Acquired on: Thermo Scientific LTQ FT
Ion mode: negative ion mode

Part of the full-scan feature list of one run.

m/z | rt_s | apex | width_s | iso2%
1030.526 | 2208 | 8.2e4 | 11 | 17
1212.509 | 2208 | 6.4e4 | 11 | 21
1134.492 | 2208 | 4.3e4 | 9 | -
1127.557 | 2208 | 4.3e4 | 8 | -
1206.494 | 2208 | 3.9e4 | 8 | 22
1112.453 | 2208 | 3.9e4 | 9 | 14
1138.455 | 2208 | 3.6e4 | 9 | 51
1110.453 | 2208 | 3.5e4 | 9 | -
1318.488 | 2208 | 2.8e4 | 11 | 82
1120.560 | 2208 | 2.1e4 | 9 | -
1240.602 | 2208 | 2.0e4 | 14 | 20
1310.518 | 2217 | 2.1e5 | 12 | 89
1126.523 | 2217 | 1.2e5 | 13 | 43
1272.530 | 2217 | 7.5e4 | 12 | 22
1266.513 | 2217 | 5.9e4 | 12 | 28
1170.475 | 2217 | 3.0e4 | 12 | 102
1136.549 | 2218 | 2.3e6 | 13 | 22
1204.541 | 2218 | 5.3e5 | 12 | 22
1090.545 | 2218 | 8.2e4 | 12 | 21
1194.513 | 2218 | 3.5e4 | 13 | 41
1198.475 | 2218 | 3.2e4 | 12 | 60
1378.509 | 2218 | 3.1e4 | 12 | 86
1220.515 | 2218 | 2.1e4 | 12 | 32
659.396 | 2224 | 5.9e4 | 1023 | -
636.268 | 2231 | 2.4e4 | 13 | -
1108.553 | 2233 | 6.9e5 | 11 | 22
1176.546 | 2233 | 2.0e5 | 11 | 21
1282.524 | 2233 | 8.1e4 | 11 | 79
1098.527 | 2233 | 3.6e4 | 9 | 41
1062.551 | 2233 | 2.6e4 | 11 | 16
218.962 | 2246 | 5.0e4 | 36 | -
1145.692 | 2250 | 7.4e4 | 171 | -
1214.524 | 2259 | 9.3e4 | 7 | 19
1320.503 | 2259 | 4.7e4 | 7 | 85
1136.512 | 2261 | 5.8e4 | 6 | -
1276.500 | 2261 | 2.3e4 | 8 | -
1080.550 | 2262 | 2.7e6 | 19 | -
1257.516 | 2262 | 6.3e4 | 23 | -
1115.471 | 2262 | 5.3e4 | 23 | -
1072.519 | 2262 | 2.6e4 | 7 | -
1078.354 | 2262 | 2.6e4 | 19 | -
1079.436 | 2262 | 2.4e4 | 19 | -
1032.541 | 2263 | 5.1e5 | 17 | 19
1079.661 | 2263 | 2.1e4 | 20 | -
1137.553 | 2267 | 3.5e4 | 5 | -
1120.559 | 2267 | 3.2e4 | 20 | -
1078.326 | 2267 | 2.0e4 | 20 | -
1035.551 | 2269 | 2.8e4 | 15 | -
1081.555 | 2270 | 7.1e5 | 19 | 4
1071.519 | 2270 | 7.3e4 | 23 | -
1123.578 | 2270 | 4.0e4 | 23 | -
1078.675 | 2270 | 2.9e4 | 16 | -
1139.466 | 2270 | 2.0e4 | 26 | -
1095.537 | 2271 | 4.1e4 | 23 | -
1078.761 | 2271 | 2.6e4 | 16 | -
1078.544 | 2273 | 1.4e7 | 19 | -
1079.483 | 2273 | 1.4e5 | 8 | -
1258.519 | 2273 | 2.1e4 | 23 | -
1252.515 | 2274 | 5.5e5 | 23 | 84
1068.517 | 2274 | 3.8e5 | 23 | 43
1114.468 | 2274 | 1.2e5 | 23 | -
1122.575 | 2274 | 7.2e4 | 23 | -
1178.474 | 2274 | 2.7e4 | 16 | -
1112.469 | 2275 | 9.8e4 | 23 | -
1130.512 | 2275 | 3.6e4 | 16 | 36
1078.732 | 2275 | 2.8e4 | 20 | -
1100.529 | 2275 | 2.5e4 | 12 | -
1096.544 | 2275 | 2.4e4 | 21 | -
1116.473 | 2275 | 2.1e4 | 23 | -
1186.467 | 2275 | 2.0e4 | 24 | -
1146.536 | 2277 | 1.1e6 | 24 | 21
1208.508 | 2277 | 9.8e4 | 14 | 21
1140.470 | 2277 | 9.3e4 | 24 | 59
1136.511 | 2277 | 7.2e4 | 11 | 46
1381.656 | 2277 | 4.2e4 | 23 | -
1214.525 | 2278 | 9.8e4 | 12 | 21
493.230 | 2278 | 8.6e4 | 11 | -
1320.504 | 2278 | 4.8e4 | 11 | -
1322.505 | 2278 | 4.4e4 | 10 | 28
1162.509 | 2278 | 2.6e4 | 24 | -
218.962 | 2284 | 5.2e4 | 323 | -
1145.691 | 2287 | 6.6e4 | 1123 | 26
1076.533 | 2291 | 2.5e4 | 13 | -
220.959 | 2293 | 3.0e4 | 137 | -
1180.543 | 2295 | 9.9e4 | 13 | 21
825.249 | 2300 | 2.3e4 | 12 | 12
1048.537 | 2316 | 8.3e4 | 14 | 18
863.359 | 2329 | 3.5e4 | 13 | 11
286.950 | 2334 | 2.1e4 | 318 | -
967.517 | 2409 | 2.3e4 | 10 | 15
537.293 | 2411 | 2.5e4 | 25 | 5
1092.565 | 2417 | 4.1e4 | 13 | 21
220.959 | 2417 | 2.7e4 | 193 | -
967.516 | 2434 | 9.3e4 | 12 | 15
529.266 | 2512 | 7.4e4 | 14 | 5
677.153 | 2564 | 4.5e4 | 19 | 8
1454.609 | 2597 | 2.0e4 | 15 | -
573.291 | 2603 | 2.0e4 | 12 | -
220.959 | 2633 | 2.8e4 | 365 | -
539.250 | 2672 | 2.6e4 | 13 | 6
